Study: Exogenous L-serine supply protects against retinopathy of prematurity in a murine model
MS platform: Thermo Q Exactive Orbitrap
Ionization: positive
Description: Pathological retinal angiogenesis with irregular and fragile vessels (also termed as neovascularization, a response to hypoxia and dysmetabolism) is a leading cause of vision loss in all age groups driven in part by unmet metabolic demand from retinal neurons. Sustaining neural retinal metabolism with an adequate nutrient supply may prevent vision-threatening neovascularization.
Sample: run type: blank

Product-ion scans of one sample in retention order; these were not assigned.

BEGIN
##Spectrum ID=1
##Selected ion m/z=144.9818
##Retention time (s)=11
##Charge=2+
# peak_mz rel_int
62.9297 100
121.9664 95
144.9819 21
61.0994 16
61.3609 16
62.2979 15
84.4385 15
88.4369 15
78.3398 14
100.6205 14
133.9644 11
78.3353 11
63.8121 10
64.5178 9
61.3640 9
69.8744 9
63.1157 9
82.5396 9
END

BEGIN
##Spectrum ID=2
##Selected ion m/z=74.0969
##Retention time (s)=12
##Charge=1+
# peak_mz rel_int
74.0970 100
69.8769 3
65.5264 3
57.0453 3
57.0705 3
65.2352 3
60.0619 2
61.8947 2
62.7067 2
60.4473 2
60.7719 2
63.8529 2
63.5325 2
63.8103 2
60.1852 2
61.1002 2
END

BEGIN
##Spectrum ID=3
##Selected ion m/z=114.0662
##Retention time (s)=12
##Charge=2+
# peak_mz rel_int
114.0665 100
84.4407 19
86.0723 16
61.8942 16
88.4348 14
100.6177 14
63.1163 14
60.4488 14
69.0708 13
133.9641 13
88.4402 12
62.9778 12
78.3375 11
58.3104 11
91.4455 11
86.1589 11
121.5979 11
100.6248 11
END

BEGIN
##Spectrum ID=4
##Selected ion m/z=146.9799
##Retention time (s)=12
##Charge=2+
# peak_mz rel_int
64.9278 100
123.9642 77
78.3357 21
60.4479 19
59.6803 19
62.2980 18
84.4363 17
88.4003 17
78.3404 17
61.9154 16
146.9799 16
62.0381 16
62.4339 16
54.8618 15
58.3103 15
51.7106 14
115.5638 13
90.9684 13
END

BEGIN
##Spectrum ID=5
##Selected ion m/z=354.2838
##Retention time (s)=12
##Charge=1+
# peak_mz rel_int
62.0367 100
103.0754 87
259.1207 65
280.7831 52
END

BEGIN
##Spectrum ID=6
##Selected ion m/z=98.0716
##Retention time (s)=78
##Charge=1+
# peak_mz rel_int
98.0718 100
62.0366 92
64.9460 58
58.0218 56
END

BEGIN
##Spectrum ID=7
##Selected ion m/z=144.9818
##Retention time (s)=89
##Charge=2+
# peak_mz rel_int
62.9297 100
121.9661 93
61.6273 15
78.3393 12
88.4377 11
84.4397 10
60.7066 10
62.0362 10
92.6594 9
63.8113 9
65.0915 9
78.3439 9
64.6597 9
62.6951 8
62.8427 8
58.3110 8
61.8939 8
85.2879 7
END

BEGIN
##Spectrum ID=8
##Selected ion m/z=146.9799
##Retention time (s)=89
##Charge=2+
# peak_mz rel_int
64.9279 100
123.9643 77
69.0342 44
100.6231 24
62.0370 22
165.0210 22
84.4374 20
69.8773 19
64.0927 19
63.8112 18
133.9666 18
88.4402 17
67.6153 16
69.8514 16
84.4420 16
62.0284 15
61.1647 15
62.1617 15
END

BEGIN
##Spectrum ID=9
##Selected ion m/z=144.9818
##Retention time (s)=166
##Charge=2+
# peak_mz rel_int
121.9665 100
62.9297 94
88.4389 14
78.3397 12
61.9143 11
69.8766 11
78.3092 11
62.8416 10
62.5701 10
84.4383 10
97.4977 9
157.2277 9
59.9357 8
78.3717 8
62.0378 8
59.1770 8
61.3621 8
70.7177 8
END

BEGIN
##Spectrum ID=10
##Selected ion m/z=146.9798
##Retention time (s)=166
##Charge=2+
# peak_mz rel_int
123.9645 100
64.9278 98
69.0342 37
84.4366 33
78.3373 30
62.0353 27
88.4368 26
58.9274 23
88.4000 22
61.4958 21
86.5979 19
56.1685 19
59.6172 18
60.0632 18
57.8230 18
57.1062 18
59.8075 17
90.8942 17
END

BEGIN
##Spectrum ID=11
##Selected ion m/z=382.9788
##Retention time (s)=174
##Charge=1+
# peak_mz rel_int
382.9813 100
64.0925 68
302.9794 58
62.0386 52
54.0326 49
END

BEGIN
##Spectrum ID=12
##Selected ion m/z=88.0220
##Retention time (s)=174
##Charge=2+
# peak_mz rel_int
88.0221 100
72.9987 57
56.0501 13
71.9910 4
61.0114 4
84.4385 1
78.3379 1
63.2539 1
62.0374 1
END

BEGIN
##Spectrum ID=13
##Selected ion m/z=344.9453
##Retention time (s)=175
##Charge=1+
# peak_mz rel_int
344.9460 100
88.0221 82
212.8351 69
128.0527 40
212.8603 29
133.9635 20
203.9390 20
69.8786 20
68.0763 19
98.0496 18
60.9668 17
204.8055 17
69.0703 14
END

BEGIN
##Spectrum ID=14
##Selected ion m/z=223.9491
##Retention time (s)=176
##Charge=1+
# peak_mz rel_int
200.9335 100
88.0221 78
213.8339 19
223.9490 11
62.0377 8
62.9787 6
72.9984 5
133.9594 5
61.9160 4
168.1770 3
END

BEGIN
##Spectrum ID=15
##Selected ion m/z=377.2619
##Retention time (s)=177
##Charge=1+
# peak_mz rel_int
377.2603 100
215.1945 91
62.0362 31
67.0085 26
64.0927 26
282.9345 25
61.9137 24
305.0418 20
END

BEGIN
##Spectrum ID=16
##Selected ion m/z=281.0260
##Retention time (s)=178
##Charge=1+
# peak_mz rel_int
212.1006 100
128.0527 47
212.1255 42
133.9623 29
62.0354 24
192.2280 21
END

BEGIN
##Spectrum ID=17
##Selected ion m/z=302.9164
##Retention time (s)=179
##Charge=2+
# peak_mz rel_int
88.0221 100
72.9987 10
201.9415 9
215.6961 5
60.4477 4
78.3412 3
84.4384 3
56.0501 3
69.8788 2
87.0423 2
END

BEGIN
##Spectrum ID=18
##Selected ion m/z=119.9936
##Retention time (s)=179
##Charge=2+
# peak_mz rel_int
119.9938 100
76.0222 94
88.0220 41
56.0504 8
61.7610 7
78.3356 7
60.9990 7
60.8380 7
88.4339 7
84.4382 6
62.0367 6
66.4090 6
62.4335 6
133.9626 6
115.5077 5
58.3097 5
61.9166 5
59.0516 5
END

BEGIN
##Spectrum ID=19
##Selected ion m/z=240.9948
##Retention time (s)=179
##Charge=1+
# peak_mz rel_int
88.0221 100
119.9941 50
62.0358 16
61.8936 13
87.9453 11
145.8517 10
70.9736 10
END

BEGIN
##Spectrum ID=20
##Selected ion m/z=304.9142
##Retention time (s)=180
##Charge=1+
# peak_mz rel_int
88.0220 100
304.9148 63
214.7704 15
72.9987 12
90.0179 10
203.9387 8
62.0385 4
59.9336 4
157.1279 4
103.9068 4
69.8779 4
82.8732 4
87.0440 4
86.0525 3
END

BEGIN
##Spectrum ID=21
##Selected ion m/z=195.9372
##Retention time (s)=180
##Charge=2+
# peak_mz rel_int
119.9939 100
213.5362 58
88.0220 34
84.4403 29
88.4380 27
78.3391 27
157.2230 23
62.0380 22
60.5779 21
100.6227 20
61.4958 19
65.8186 19
60.3182 19
60.1905 18
151.9653 18
56.6060 16
60.0627 16
215.3472 15
END

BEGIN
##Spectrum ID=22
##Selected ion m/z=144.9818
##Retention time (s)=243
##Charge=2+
# peak_mz rel_int
62.9298 100
121.9663 100
66.8579 14
62.0353 13
61.2294 13
78.3381 12
84.4394 11
100.6207 10
63.3943 10
84.2728 10
59.3018 10
62.7137 9
58.6787 9
62.5679 9
88.4333 8
87.2693 8
69.8733 8
139.0111 8
END

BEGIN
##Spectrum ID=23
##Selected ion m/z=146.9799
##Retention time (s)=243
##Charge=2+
# peak_mz rel_int
64.9279 100
123.9645 93
69.0340 50
84.4357 44
60.4481 39
61.6276 37
64.8037 36
69.8762 30
78.3385 27
169.2987 27
59.0506 25
59.4278 25
62.0340 25
100.6192 24
58.6798 24
52.2676 22
59.0535 21
63.4644 21
END

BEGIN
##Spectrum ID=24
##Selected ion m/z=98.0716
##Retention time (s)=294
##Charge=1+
# peak_mz rel_int
62.0340 100
58.9296 71
91.9280 70
94.0851 67
76.0514 62
END

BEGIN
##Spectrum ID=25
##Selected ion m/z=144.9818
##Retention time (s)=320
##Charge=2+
# peak_mz rel_int
62.9298 100
121.9663 79
88.4379 14
84.4377 12
144.9818 12
78.3404 10
100.6143 9
62.0356 9
157.2235 9
133.9686 8
142.5201 8
60.9664 8
67.0078 8
115.1820 8
89.0882 7
51.6075 7
60.9696 7
64.0926 7
END

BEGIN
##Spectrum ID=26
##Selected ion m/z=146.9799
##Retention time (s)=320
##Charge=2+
# peak_mz rel_int
123.9644 100
64.9279 99
69.0341 50
78.3377 45
84.4352 32
100.6182 26
67.1597 26
88.4383 23
78.3078 22
94.6510 22
61.3597 21
58.4323 21
69.8780 21
115.5086 21
60.4488 21
88.8587 20
88.4001 20
158.7476 19
END

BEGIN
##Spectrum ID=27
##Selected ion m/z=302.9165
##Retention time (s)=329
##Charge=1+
# peak_mz rel_int
88.0221 100
212.1138 64
212.0888 31
62.0349 27
64.0939 16
149.8101 15
95.9291 13
72.9987 12
60.0620 12
52.9028 11
END

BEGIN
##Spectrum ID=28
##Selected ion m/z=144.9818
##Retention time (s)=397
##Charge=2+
# peak_mz rel_int
62.9297 100
121.9663 94
115.5066 12
61.4962 11
84.4349 10
133.9618 10
83.1611 10
62.0351 10
64.5176 10
59.6802 10
62.2967 10
61.9133 9
69.8761 9
78.3393 9
88.4337 9
64.0922 9
61.0979 9
59.9342 8
END

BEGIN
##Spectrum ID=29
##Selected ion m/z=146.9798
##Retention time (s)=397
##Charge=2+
# peak_mz rel_int
64.9279 100
123.9641 90
69.0342 75
59.0518 37
62.0335 33
69.8775 31
65.5260 30
78.3409 30
84.4363 28
55.9393 23
88.4399 23
165.0222 22
133.9692 22
87.0446 21
136.7770 21
91.9357 20
60.4473 20
57.5824 19
END

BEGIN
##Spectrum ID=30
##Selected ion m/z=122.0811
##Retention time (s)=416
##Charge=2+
# peak_mz rel_int
56.0502 100
100.6212 44
84.4373 43
63.5328 41
88.4346 40
70.2900 37
57.0342 36
65.2348 35
78.3399 33
69.8762 33
64.3763 33
60.0615 33
96.9724 32
104.0705 32
60.4476 31
88.3990 30
82.9536 29
87.2695 28
END

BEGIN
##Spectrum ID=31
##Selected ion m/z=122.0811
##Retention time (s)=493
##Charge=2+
# peak_mz rel_int
56.0503 100
57.0342 53
104.0709 48
83.7923 42
78.3388 38
88.4362 37
59.3021 36
122.0811 35
58.8036 30
60.1905 28
100.6187 28
62.5692 28
84.4346 28
62.0344 26
59.6166 26
61.2238 26
133.3945 25
56.3989 24
END

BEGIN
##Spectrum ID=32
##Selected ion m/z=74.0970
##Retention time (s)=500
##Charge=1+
# peak_mz rel_int
74.0971 100
60.4484 15
59.4275 11
61.7600 10
62.9791 10
62.1621 10
62.7145 9
62.0309 9
63.1154 9
61.2320 8
71.1062 8
63.4608 8
59.1767 8
61.1659 8
64.6605 7
71.1010 7
61.8959 7
58.9892 7
END

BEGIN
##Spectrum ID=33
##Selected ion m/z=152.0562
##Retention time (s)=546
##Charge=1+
# peak_mz rel_int
152.0563 100
62.0330 11
64.0912 8
60.9676 8
END

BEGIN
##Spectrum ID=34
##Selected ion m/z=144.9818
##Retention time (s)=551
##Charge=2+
# peak_mz rel_int
121.9665 100
62.9297 96
84.4334 13
84.4386 11
58.3116 10
78.3396 10
63.1164 10
78.3353 10
88.4337 9
60.8376 9
66.4098 9
59.0522 9
62.1638 9
62.0331 8
61.8954 8
125.7260 8
61.6267 8
62.9087 8
END

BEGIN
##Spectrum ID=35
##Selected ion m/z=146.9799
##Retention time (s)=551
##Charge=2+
# peak_mz rel_int
123.9644 100
64.9280 69
69.0343 62
78.3372 43
84.4343 34
165.0209 28
61.2310 28
62.0348 27
133.9631 24
100.6178 23
61.9131 22
88.4375 22
63.5304 21
66.7094 21
105.3726 20
61.0996 20
98.0314 20
62.7048 20
END

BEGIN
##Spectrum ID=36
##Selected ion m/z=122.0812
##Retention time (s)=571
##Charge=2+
# peak_mz rel_int
56.0503 100
62.0334 64
104.0709 64
57.0343 59
84.4332 58
61.0996 55
88.4383 51
61.8935 50
69.8757 48
133.9641 43
63.8104 42
63.3923 42
62.5699 40
60.4488 36
78.3082 36
63.1168 34
61.9124 34
72.5401 33
END

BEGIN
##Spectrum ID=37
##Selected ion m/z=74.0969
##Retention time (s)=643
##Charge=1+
# peak_mz rel_int
74.0970 100
62.0314 12
57.8241 12
61.0997 12
63.8107 12
61.2290 11
69.8737 10
62.4343 9
56.5624 9
60.0630 8
61.5436 8
58.6792 7
END

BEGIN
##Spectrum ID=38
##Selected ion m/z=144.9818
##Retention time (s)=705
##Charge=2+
# peak_mz rel_int
62.9297 100
121.9665 100
62.0339 18
59.3022 16
88.4394 16
78.3402 14
100.6247 14
84.4335 13
69.8770 11
60.0621 11
160.2440 11
63.2540 10
58.8048 10
81.5194 10
83.0416 10
141.9644 10
139.0552 10
111.2217 9
END

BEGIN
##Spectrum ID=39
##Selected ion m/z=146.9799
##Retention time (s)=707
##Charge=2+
# peak_mz rel_int
123.9645 100
64.9280 97
69.0342 81
88.4366 50
78.3397 40
61.9102 39
115.5102 38
133.9610 38
62.2989 36
62.0324 35
60.4463 35
87.2718 35
62.7055 34
84.4330 34
64.5179 32
100.6187 32
82.5413 31
65.5268 30
END

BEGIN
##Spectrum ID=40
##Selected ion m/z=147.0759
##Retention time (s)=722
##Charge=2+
# peak_mz rel_int
84.0449 100
123.9644 30
130.0499 30
64.9280 23
69.0342 22
84.4340 20
63.2548 18
88.3974 17
62.0322 16
115.5117 15
69.8497 14
78.3401 14
88.4373 14
60.0636 13
56.0503 12
163.6214 12
95.1603 12
96.4469 12
END

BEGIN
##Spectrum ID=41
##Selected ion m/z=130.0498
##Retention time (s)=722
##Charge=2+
# peak_mz rel_int
84.0449 100
130.0500 13
56.0502 12
85.0290 4
62.5672 3
78.3401 3
69.8773 3
78.3075 2
62.5702 2
84.4314 2
71.6032 2
64.5170 2
62.0304 2
62.9793 2
END

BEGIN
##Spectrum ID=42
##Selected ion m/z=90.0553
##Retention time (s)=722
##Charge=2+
# peak_mz rel_int
84.4331 100
62.0327 87
78.3407 86
63.8121 81
100.6260 69
82.7327 67
88.4375 66
90.0552 65
60.3187 64
58.5560 61
67.9220 59
64.5162 58
62.9787 57
72.0814 57
62.7150 55
57.8236 54
69.8758 49
79.9258 49
END

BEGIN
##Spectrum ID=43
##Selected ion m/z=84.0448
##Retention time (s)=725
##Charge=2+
# peak_mz rel_int
84.0449 100
56.0501 92
60.7060 9
100.6221 8
88.4362 7
69.8769 7
78.3096 6
63.3930 6
64.5180 6
58.3095 6
61.7601 6
78.3407 6
61.6257 6
62.0328 6
85.7202 5
62.1613 5
67.3101 5
78.3688 5
END

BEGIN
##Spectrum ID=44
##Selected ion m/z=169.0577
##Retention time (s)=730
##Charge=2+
# peak_mz rel_int
61.4945 100
66.5581 97
78.3369 88
62.0328 83
84.4319 76
69.8735 76
62.9792 70
62.1628 69
88.4372 66
97.4982 66
62.6901 64
55.8234 63
133.9621 63
187.2446 62
61.3643 61
185.3094 60
78.3078 59
56.5390 59
END

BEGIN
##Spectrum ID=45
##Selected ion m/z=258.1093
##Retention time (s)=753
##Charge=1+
# peak_mz rel_int
104.1074 100
258.1098 35
212.9661 32
86.0969 18
60.0815 16
124.9999 12
98.9844 9
184.0731 8
62.0336 7
133.9682 7
63.9508 5
END

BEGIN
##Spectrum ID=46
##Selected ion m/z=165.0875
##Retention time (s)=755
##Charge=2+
# peak_mz rel_int
118.0793 100
165.0882 26
62.1642 15
78.3410 15
100.6222 15
62.0324 15
88.4364 15
157.2202 13
64.0928 13
69.8770 12
62.4342 12
63.8107 11
62.7040 11
100.0562 10
84.4318 10
81.5923 9
109.4980 9
76.4683 9
END

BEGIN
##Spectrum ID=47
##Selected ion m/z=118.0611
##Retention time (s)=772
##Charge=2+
# peak_mz rel_int
76.0400 100
72.0563 96
118.0613 57
61.2320 40
69.8771 37
88.4382 34
78.3374 34
62.9799 32
62.4332 31
84.4268 29
89.0683 29
133.9686 28
61.0986 27
67.1613 27
58.3102 27
60.9681 27
62.0318 27
100.6259 25
END

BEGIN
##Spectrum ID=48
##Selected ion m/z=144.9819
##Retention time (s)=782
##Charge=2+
# peak_mz rel_int
62.9298 100
121.9663 76
62.1629 21
60.7062 18
88.4376 17
84.4338 17
78.3390 16
100.6221 13
63.6698 13
69.8760 13
62.0313 12
60.5771 12
56.7523 12
72.1047 11
157.2229 11
62.7141 11
61.4943 11
59.3028 10
END

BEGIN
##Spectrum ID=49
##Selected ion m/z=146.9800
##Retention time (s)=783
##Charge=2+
# peak_mz rel_int
64.9280 100
69.0344 92
123.9644 68
78.3356 55
63.3938 45
100.6192 40
61.4952 38
62.0318 37
133.9609 36
88.4343 36
84.6411 36
69.8733 35
59.1767 34
88.1718 34
84.4348 31
89.5520 30
68.5425 29
62.1618 29
END

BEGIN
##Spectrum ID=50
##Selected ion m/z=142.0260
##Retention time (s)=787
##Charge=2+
# peak_mz rel_int
78.3391 100
66.5590 83
84.4319 80
62.5695 77
60.7072 77
157.2193 73
62.0298 68
61.8940 67
115.5105 66
62.0332 65
61.7613 63
60.0626 63
60.3200 59
92.1697 56
88.4343 56
58.9274 56
63.3251 52
113.8687 51
END

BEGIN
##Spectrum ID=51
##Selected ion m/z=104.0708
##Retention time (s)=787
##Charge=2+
# peak_mz rel_int
87.0447 100
69.0342 54
86.0606 22
62.9298 12
61.4938 9
62.0332 9
62.1624 8
84.4331 8
60.9672 8
63.2547 7
64.0922 7
60.3183 7
78.3376 6
88.4334 6
65.8197 6
83.7902 6
62.2977 6
53.6010 6
END

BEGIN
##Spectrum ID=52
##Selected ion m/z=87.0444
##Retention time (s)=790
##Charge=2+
# peak_mz rel_int
87.0445 100
70.0375 11
62.5667 7
62.5703 6
84.4317 5
69.8760 5
78.3393 5
82.7477 4
58.4338 4
62.0337 4
63.8113 4
99.2437 3
90.9689 3
62.2987 3
68.3876 3
103.9739 3
52.2209 3
50.6006 3
END

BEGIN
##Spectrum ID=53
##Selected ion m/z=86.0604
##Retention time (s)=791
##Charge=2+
# peak_mz rel_int
69.0341 100
86.0605 27
68.0500 5
58.0660 3
END

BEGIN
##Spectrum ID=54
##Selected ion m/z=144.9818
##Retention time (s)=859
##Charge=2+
# peak_mz rel_int
62.9297 100
121.9665 98
84.4319 22
100.6217 18
157.2182 18
62.0306 16
69.8764 16
119.1083 16
78.3376 16
64.8039 15
84.4269 15
61.8941 15
63.1164 14
62.9799 14
62.1640 14
60.4485 14
79.3410 14
60.8392 13
END

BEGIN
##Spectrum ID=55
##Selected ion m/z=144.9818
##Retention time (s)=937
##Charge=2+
# peak_mz rel_int
62.9297 100
121.9665 95
62.0315 26
78.3378 24
69.8765 17
59.3019 15
63.8110 15
100.6220 15
72.4446 13
133.9650 13
63.2552 13
62.1624 12
84.4303 12
65.8200 11
51.7601 11
END

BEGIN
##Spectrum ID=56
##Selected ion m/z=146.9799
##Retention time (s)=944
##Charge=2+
# peak_mz rel_int
64.9280 100
69.0342 83
123.9644 73
60.4483 58
61.6278 55
88.4352 46
78.3371 42
63.1156 42
60.5781 37
69.8750 33
58.6800 33
96.6812 31
64.8042 31
83.3707 29
96.9722 28
109.3926 26
100.6192 26
50.1633 26
END

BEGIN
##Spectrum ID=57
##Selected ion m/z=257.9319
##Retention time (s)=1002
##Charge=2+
# peak_mz rel_int
212.9581 100
212.9834 90
78.3386 63
60.4469 60
61.6287 53
62.8413 46
58.3108 43
88.4001 43
61.9073 41
64.8036 41
62.1628 40
84.4290 40
78.3062 39
236.5847 36
58.6791 35
79.3412 35
59.4287 35
87.7171 33
END

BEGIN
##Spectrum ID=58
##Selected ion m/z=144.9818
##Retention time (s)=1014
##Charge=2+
# peak_mz rel_int
62.9296 100
121.9662 97
61.3621 23
62.0309 22
84.4285 22
68.0761 19
65.8191 16
60.1909 16
60.7072 16
62.8426 15
69.8727 15
69.8767 15
68.5416 15
75.5951 15
79.9235 15
95.7993 14
81.5209 14
78.3350 14
END

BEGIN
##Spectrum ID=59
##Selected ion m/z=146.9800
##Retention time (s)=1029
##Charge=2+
# peak_mz rel_int
123.9643 100
64.9279 85
69.0341 72
78.3372 66
62.0309 54
59.0527 51
100.6233 42
88.4368 40
58.3109 32
103.0127 30
86.4897 30
59.6811 30
96.9711 30
82.5425 29
148.5690 28
58.9071 28
64.8036 27
59.1780 27
END

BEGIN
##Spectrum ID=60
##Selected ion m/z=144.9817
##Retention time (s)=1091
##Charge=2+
# peak_mz rel_int
62.9297 100
121.9663 91
62.0307 22
78.3389 22
84.4307 19
60.9682 18
62.1628 18
62.9782 18
61.4955 18
115.5105 17
98.8358 16
69.8749 16
60.7081 15
66.5564 14
63.3944 14
59.0525 14
61.8938 14
66.1127 13
END
